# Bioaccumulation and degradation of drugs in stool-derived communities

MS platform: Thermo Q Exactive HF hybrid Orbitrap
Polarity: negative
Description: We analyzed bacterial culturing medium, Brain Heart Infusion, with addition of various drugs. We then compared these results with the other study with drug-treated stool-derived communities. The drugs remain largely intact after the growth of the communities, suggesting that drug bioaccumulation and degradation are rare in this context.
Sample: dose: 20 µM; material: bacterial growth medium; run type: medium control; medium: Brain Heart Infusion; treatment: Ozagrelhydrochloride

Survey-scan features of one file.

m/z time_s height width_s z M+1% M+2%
196.072 69 2.5e5 5 - - -
500.216 69 1.7e5 6 - - -
214.072 69 1.5e5 9 - - -
168.066 70 1.0e6 6 1 11 -
202.108 70 7.7e5 8 1 10 -
117.043 70 7.5e5 2 - - -
290.034 70 3.7e5 6 - - -
238.049 70 2.3e5 8 - - -
186.077 70 2.3e5 13 - - -
228.100 70 2.1e5 6 - - -
169.061 70 2.0e5 5 - - -
206.013 70 1.9e5 13 - - -
325.141 70 1.4e5 14 - - -
283.094 70 1.3e5 7 - - -
174.077 70 1.3e6 4 - - -
147.029 70 1.1e6 8 1 9 -
263.080 70 2.6e5 5 - - -
568.299 70 1.4e5 5 - - -
203.997 70 5.2e5 8 - - -
182.093 70 3.6e5 6 - - -
327.029 70 2.7e5 7 - - -
248.078 70 2.1e5 8 - - -
132.867 70 1.5e5 3 - - -
372.214 70 1.4e5 7 - - -
371.055 70 1.4e5 6 - - -
179.038 71 3.6e5 11 - - -
269.114 71 2.6e5 9 - - -
201.051 71 1.9e5 4 - - -
138.055 71 1.5e5 8 - - -
377.168 71 1.4e5 8 - - -
378.162 71 1.9e5 12 - - -
230.067 72 4.3e5 9 - - -
335.092 72 2.7e5 10 - - -
403.184 72 2.0e5 11 - - -
502.231 72 1.9e5 9 - - -
157.011 72 1.8e5 8 - - -
296.125 72 1.6e5 10 - - -
126.055 72 1.4e5 9 - - -
211.072 73 1.4e6 5 - - -
175.061 73 6.3e5 11 - - -
376.165 73 5.8e5 15 - - -
226.120 73 4.5e5 9 - - -
292.103 73 4.4e5 9 - - -
258.092 73 3.8e5 6 - - -
310.097 73 3.5e5 7 - - -
227.163 73 2.0e5 8 - - -
273.146 73 1.9e5 8 - - -
160.841 73 1.8e5 8 - - -
326.111 73 1.7e5 6 - - -
162.839 73 1.6e5 7 - - -
261.091 73 1.5e5 9 - - -
199.072 73 1.4e5 12 - - -
80.916 73 6.7e5 2 - - -
389.147 73 1.5e5 6 - - -
154.098 73 1.3e5 9 - - -
78.918 74 1.1e6 2 - - -
213.124 74 6.8e5 14 - - -
171.946 74 3.2e5 15 - - -
364.152 74 1.8e5 6 - - -
454.182 74 1.6e5 14 - - -
204.041 75 9.8e5 5 1 13 -
239.077 75 1.6e5 5 - - -
345.121 75 4.6e5 9 1 23 -
195.051 75 2.6e5 7 - - -
356.044 75 2.2e5 5 - - -
527.227 75 1.8e5 11 - - -
164.035 75 1.4e5 8 - - -
100.933 75 8.6e5 5 - - -
320.125 75 4.9e5 9 - - -
113.024 75 2.7e5 17 - - -
317.948 75 1.9e5 4 - - -
333.083 75 1.8e5 8 - - -
208.786 75 1.6e5 11 - - -
319.945 75 1.5e5 5 - - -
160.051 75 1.4e5 5 - - -
255.822 75 1.3e5 13 - - -
223.072 75 1.3e5 8 - - -
299.115 76 1.2e6 9 1 19 -
149.045 76 5.3e5 5 - - -
131.034 76 2.4e5 7 - - -
354.046 76 2.2e5 5 - - -
230.970 76 1.4e5 4 - - -
185.022 76 1.3e5 5 - - -
88.040 77 1.2e6 2 - - -
270.073 77 1.4e5 6 - - -
373.173 78 3.6e5 3 - - -
307.030 78 2.5e5 8 - - -
311.044 78 2.3e5 7 - - -
259.055 78 2.0e5 4 - - -
321.071 78 2.0e5 5 - - -
444.181 78 1.7e5 13 - - -
450.189 78 1.3e5 9 - - -
287.004 78 7.4e5 6 1 13 -
257.114 78 5.7e5 16 1 14 -
379.041 78 5.0e5 7 1 22 97
226.986 78 3.5e5 4 - - -
309.028 78 2.4e5 9 - - -
140.985 78 2.2e5 21 - - -
276.120 78 1.7e5 4 - - -
339.120 78 1.5e5 8 - - -
227.117 78 1.4e5 4 - - -
183.113 78 5.0e5 13 - - -
435.189 78 3.5e5 5 1 33 -
224.988 78 3.2e5 4 - - -
309.046 78 3.0e5 6 - - -
289.002 79 7.3e5 6 1 14 -
314.172 79 5.7e5 21 - - -
145.050 79 2.0e5 19 - - -
338.136 79 2.0e5 5 - - -
182.045 80 5.4e5 9 - - -
341.192 80 3.8e5 16 - - -
259.130 80 2.3e5 13 - - -
251.023 80 2.0e5 11 - - -
259.094 80 1.6e5 8 - - -
261.109 80 1.5e5 5 - - -
239.140 80 1.5e5 5 - - -
224.763 80 1.3e5 11 - - -
358.162 80 2.6e5 5 - - -
198.038 80 1.8e5 6 - - -
275.981 80 1.5e5 5 - - -
61.987 80 6.7e5 11 - - -
204.051 80 4.8e5 8 - - -
222.765 80 1.8e5 10 - - -
229.976 80 1.7e5 6 - - -
377.603 80 1.6e5 3 - - -
100.933 81 9.9e5 17 - - -
250.057 81 5.0e5 9 - - -
331.012 81 4.7e5 7 - - -
329.014 81 4.3e5 7 - - -
394.099 81 4.3e5 8 - - -
396.096 81 4.2e5 9 1 20 -
423.116 81 3.2e5 11 - - -
206.789 81 3.0e5 11 - - -
285.708 81 2.2e5 8 - - -
204.791 81 2.1e5 11 - - -
375.605 81 2.0e5 5 - - -
329.657 81 2.0e5 6 - - -
248.741 81 2.0e5 9 - - -
182.824 81 1.9e5 8 - - -
289.012 81 1.8e5 16 - - -
287.705 81 1.8e5 8 - - -
301.769 81 1.7e5 9 - - -
241.758 81 1.5e5 10 - - -
373.607 81 1.3e5 6 - - -
299.772 81 1.3e5 9 - - -
285.976 81 7.0e5 5 - - -
283.978 81 6.7e5 5 - - -
294.689 81 5.2e5 7 - - -
250.739 81 5.1e5 8 - - -
296.687 81 5.0e5 6 - - -
380.146 81 4.7e5 5 1 23 -
296.097 81 4.3e5 8 - - -
227.083 81 4.0e5 7 - - -
252.737 81 2.9e5 9 - - -
295.030 81 2.9e5 7 - - -
335.110 81 2.5e5 4 - - -
331.655 81 1.6e5 6 - - -
304.002 81 1.6e5 4 - - -
292.691 81 1.6e5 8 - - -
507.165 81 1.6e5 8 - - -
452.087 81 1.4e5 9 - - -
89.043 81 1.4e5 5 - - -
280.104 81 1.3e5 7 - - -
240.028 82 3.0e5 10 - - -
196.061 82 1.6e5 8 - - -
298.684 82 1.4e5 8 - - -
287.013 82 1.4e5 10 - - -
219.077 82 7.6e5 9 - - -
250.092 82 3.8e5 8 - - -
297.028 82 2.1e5 8 - - -
228.972 82 1.5e5 10 - - -
283.996 82 1.3e5 13 - - -
254.103 82 1.3e5 28 - - -
212.977 82 1.3e5 4 - - -
341.016 83 1.3e5 7 - - -
171.041 83 6.5e5 5 - - -
197.093 83 2.9e5 16 - - -
505.167 83 1.6e5 8 - - -
133.021 84 1.3e6 6 - - -
243.099 84 1.1e6 8 - - -
241.002 84 4.5e5 4 - - -
114.019 84 4.4e5 8 - - -
285.065 84 3.4e5 8 - - -
227.042 84 2.6e5 10 - - -
432.163 84 2.4e5 7 - - -
305.014 84 1.9e5 4 - - -
307.012 84 1.9e5 4 - - -
511.183 84 1.7e5 5 - - -
337.004 84 1.7e5 4 - - -
287.994 84 1.7e5 10 - - -
138.019 84 1.7e5 18 - - -
116.920 84 1.5e5 26 - - -
177.040 84 5.4e5 12 - - -
477.199 84 4.5e5 9 - - -
239.004 84 4.4e5 4 - - -
356.146 84 3.1e5 5 - - -
181.098 84 2.8e5 7 - - -
142.050 84 2.5e5 14 - - -
227.117 84 1.4e5 5 - - -
339.002 84 1.3e5 3 - - -
201.088 84 4.9e5 9 - - -
202.018 84 3.0e5 9 - - -
426.244 84 2.3e5 7 - - -
293.076 84 2.0e5 6 - - -
383.146 84 1.7e5 8 - - -
101.933 84 1.6e5 25 - - -
474.246 84 1.5e5 6 - - -
409.173 84 1.3e5 5 - - -
451.184 85 1.1e6 5 1 32 -
453.200 85 6.9e5 5 1 28 -
475.184 85 6.1e5 3 1 20 -
293.136 85 6.0e5 5 1 17 -
199.108 85 3.4e5 12 - - -
489.200 85 2.9e5 5 - - -
430.147 85 2.6e5 4 - - -
226.085 85 2.0e5 5 - - -
487.184 85 4.0e5 4 1 26 -
387.189 85 3.9e5 4 - - -
167.001 85 3.3e5 10 - - -
385.173 85 3.3e5 4 1 33 -
325.013 85 3.0e5 6 - - -
273.071 85 2.5e5 7 - - -
157.061 85 2.2e5 6 - - -
227.164 85 2.1e5 7 - - -
227.038 85 1.9e5 3 - - -
198.077 85 1.9e5 14 - - -
247.076 85 1.4e5 7 - - -
448.173 85 1.3e5 6 - - -
338.110 86 2.5e5 7 - - -
303.083 86 2.1e5 7 - - -
438.200 86 1.5e5 8 - - -
205.009 86 1.3e5 34 - - -
425.241 86 9.4e5 10 - - -
61.987 86 6.5e5 12 - - -
436.184 86 3.3e5 5 - - -
165.066 86 2.3e5 5 - - -
71.013 86 2.1e5 15 - - -
395.146 86 1.5e5 6 - - -
427.184 86 1.3e5 6 - - -
382.162 86 5.7e5 6 - - -
222.974 86 4.5e5 13 - - -
262.039 86 4.0e5 6 - - -
359.146 86 2.8e5 7 - - -
227.093 86 2.5e5 7 - - -
316.151 86 2.4e5 6 - - -
406.162 86 1.6e5 8 - - -
215.067 86 1.4e5 13 - - -
225.152 87 2.1e5 3 - - -
189.096 87 1.7e5 17 - - -
289.039 87 1.3e5 9 - - -
89.009 87 1.3e5 10 - - -
135.054 87 5.1e5 10 - - -
367.162 87 3.8e5 4 - - -
313.141 87 3.6e5 5 - - -
332.021 87 3.1e5 8 - - -
388.188 87 2.6e5 9 - - -
257.078 87 2.3e5 7 - - -
182.057 87 1.8e5 6 - - -
293.055 87 1.6e5 6 - - -
391.136 87 1.6e5 6 - - -
412.228 87 1.4e5 10 - - -
126.066 87 1.3e5 7 - - -
270.099 88 3.3e5 5 - - -
290.125 88 2.7e5 7 - - -
336.130 88 1.9e5 7 - - -
384.178 88 1.5e5 7 - - -
248.062 88 1.5e5 5 - - -
314.115 88 9.7e5 7 1 28 -
267.109 88 4.5e5 8 - - -
215.973 88 2.9e5 10 - - -
176.082 88 2.7e5 8 - - -
246.065 88 2.4e5 7 - - -
96.008 88 2.4e5 6 - - -
270.059 88 1.6e5 5 - - -
321.018 88 1.5e5 25 - - -
99.044 88 1.4e5 9 - - -
263.071 88 1.2e6 15 - - -
125.046 88 9.7e5 6 - - -
159.046 88 6.1e5 13 - - -
247.044 88 3.3e5 12 - - -
199.061 88 2.7e5 15 - - -
213.088 88 2.3e5 7 - - -
225.028 88 1.6e5 2 - - -
337.030 88 1.6e5 18 - - -
158.050 88 1.5e5 13 - - -
269.006 88 1.5e5 5 - - -
227.168 88 1.5e5 5 - - -
275.095 88 1.4e5 8 - - -
344.146 88 1.3e5 7 - - -
411.225 89 6.4e5 9 - - -
216.051 89 2.4e5 8 - - -
301.997 89 2.1e5 5 - - -
408.145 89 1.7e5 4 - - -
260.114 89 1.6e5 8 - - -
298.104 89 1.4e5 5 - - -
339.123 89 2.5e5 5 - - -
410.160 89 1.8e5 5 - - -
257.006 89 1.4e5 31 - - -
246.088 90 4.0e5 7 - - -
218.026 90 1.9e5 7 - - -
330.081 90 1.4e5 4 - - -
156.060 90 1.3e5 3 - - -
333.083 91 2.5e5 8 - - -
232.975 91 2.1e5 13 - - -
274.130 91 1.5e5 10 - - -
306.120 91 1.4e5 15 - - -
182.996 91 5.6e5 11 - - -
369.130 91 3.2e5 4 - - -
256.838 91 1.8e5 7 - - -
248.033 91 5.7e5 5 - - -
326.050 91 4.9e5 5 - - -
346.115 91 4.8e5 5 - - -
250.030 91 2.3e5 4 - - -
162.838 91 1.6e5 7 - - -
296.042 91 1.5e5 6 - - -
300.073 92 2.1e5 6 - - -
316.107 92 5.2e5 7 - - -
258.062 92 3.9e5 5 - - -
152.035 92 2.9e5 5 - - -
203.082 92 1.7e5 7 - - -
305.216 92 1.5e5 6 - - -
310.120 93 4.6e5 8 1 22 -
270.066 93 4.2e5 7 - - -
454.183 93 4.2e5 5 1 26 -
291.200 93 2.0e5 8 - - -
183.041 93 1.5e5 5 - - -
275.052 93 1.4e5 4 - - -
196.072 93 5.5e5 7 - - -
133.056 93 2.3e5 6 - - -
232.939 93 1.8e5 10 - - -
245.045 93 1.7e5 8 - - -
398.193 93 1.7e5 8 - - -
248.024 94 4.1e5 6 - - -
179.034 94 1.8e5 12 - - -
235.926 94 1.6e5 36 - - -
424.176 94 6.5e5 5 1 20 -
200.056 94 3.5e5 6 - - -
214.108 94 2.9e5 7 - - -
277.184 94 2.7e5 7 - - -
357.080 94 1.7e5 8 - - -
303.027 94 1.3e5 10 - - -
224.104 94 2.3e5 7 - - -
270.110 94 1.4e5 5 - - -
362.092 94 1.3e5 5 - - -
376.181 95 2.5e5 5 - - -
430.220 95 1.5e5 5 - - -
195.050 95 1.4e5 7 - - -
215.103 95 7.9e5 8 - - -
133.079 95 4.7e5 6 - - -
342.027 95 1.4e5 6 - - -
189.033 96 1.0e6 5 - - -
264.088 96 2.1e5 5 - - -
86.993 96 1.8e5 6 - - -
155.046 96 1.6e5 6 - - -
431.161 96 1.6e5 6 - - -
278.099 96 1.5e5 9 - - -
321.109 96 3.9e5 5 - - -
414.188 96 3.6e5 5 - - -
470.161 96 3.1e5 5 - - -
460.231 96 1.5e5 10 - - -
172.061 96 1.1e6 8 1 7 -
268.105 96 4.8e5 5 - - -
128.071 96 3.5e5 10 - - -
184.043 96 2.4e5 6 - - -
80.964 96 2.0e5 3 - - -
302.092 96 1.7e5 3 - - -
68.995 97 1.3e6 25 - - -
252.948 97 2.5e5 16 - - -
159.007 97 2.5e5 10 - - -
188.056 97 7.4e5 11 - - -
236.056 97 5.9e5 8 1 15 -
222.063 97 5.4e5 4 - - -
389.168 97 3.9e5 4 - - -
440.166 97 3.8e5 11 - - -
191.001 97 3.4e5 5 - - -
127.000 97 3.0e5 6 - - -
239.015 97 2.0e5 6 - - -
172.020 97 1.8e5 5 - - -
621.326 97 1.7e5 3 - - -
79.956 97 1.7e5 4 - - -
281.026 97 1.6e5 17 - - -
522.176 97 1.5e5 3 - - -
330.052 97 1.5e5 2 - - -
348.076 97 1.4e5 2 - - -
236.999 97 1.3e5 16 - - -
247.063 98 1.0e6 3 - - -
101.024 98 9.0e5 5 - - -
239.077 98 7.3e5 3 - - -
393.134 98 7.3e5 4 1 21 -
218.960 98 6.9e5 5 - - -
94.994 98 6.5e5 25 - - -
362.149 98 5.7e5 6 1 17 44
478.186 98 3.4e5 3 - - -
253.093 98 2.9e5 4 - - -
107.035 98 2.8e5 4 - - -
446.215 98 2.7e5 4 - - -
383.144 98 2.5e5 5 - - -
147.026 98 2.4e5 5 - - -
286.061 98 2.2e5 3 - - -
292.997 98 2.0e5 2 - - -
